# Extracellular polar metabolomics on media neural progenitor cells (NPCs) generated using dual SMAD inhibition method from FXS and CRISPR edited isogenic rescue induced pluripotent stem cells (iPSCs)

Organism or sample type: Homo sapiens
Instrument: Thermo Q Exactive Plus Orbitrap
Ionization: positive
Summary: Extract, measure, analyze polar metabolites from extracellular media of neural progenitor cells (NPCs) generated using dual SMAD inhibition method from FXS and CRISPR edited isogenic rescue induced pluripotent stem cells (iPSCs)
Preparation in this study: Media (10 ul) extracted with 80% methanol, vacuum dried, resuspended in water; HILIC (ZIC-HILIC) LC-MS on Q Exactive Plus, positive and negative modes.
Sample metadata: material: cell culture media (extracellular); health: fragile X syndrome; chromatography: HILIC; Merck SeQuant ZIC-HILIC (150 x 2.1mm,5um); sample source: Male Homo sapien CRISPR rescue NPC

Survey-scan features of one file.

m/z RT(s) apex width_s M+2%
125.084 9 4.4e4 10 -
497.235 10 4.8e4 9 -
183.077 10 4.3e4 7 -
203.121 10 4.2e4 9 -
328.295 10 4.0e4 12 -
208.022 12 8.3e4 7 -
181.108 13 5.2e4 16 -
223.165 13 3.4e4 12 -
163.050 16 5.0e4 13 -
117.066 16 4.8e4 7 -
234.185 16 4.4e4 12 -
163.133 17 3.9e4 12 -
223.064 17 3.8e4 19 -
165.077 19 4.7e4 19 -
204.065 19 4.5e4 12 -
172.133 19 3.9e4 19 -
279.059 20 5.8e4 17 -
176.082 22 5.4e4 22 -
208.022 23 1.6e5 16 -
96.064 23 7.9e4 89 -
136.057 23 7.0e4 19 -
119.118 23 4.5e4 13 -
239.223 23 3.9e4 16 -
91.055 25 2.0e5 7 -
118.082 25 1.1e5 61 -
369.428 25 5.3e4 12 -
172.169 25 5.1e4 20 -
146.117 25 5.1e4 23 -
139.988 25 4.9e4 26 -
129.139 25 4.1e4 14 -
130.106 25 3.7e4 14 -
629.314 26 5.2e4 23 -
174.077 28 5.6e4 14 -
150.091 29 5.6e4 26 -
213.113 29 5.0e4 23 -
97.029 29 4.3e4 27 -
202.127 29 3.5e4 22 -
140.070 30 1.3e5 13 -
585.288 30 5.8e4 19 -
160.076 30 4.3e4 22 -
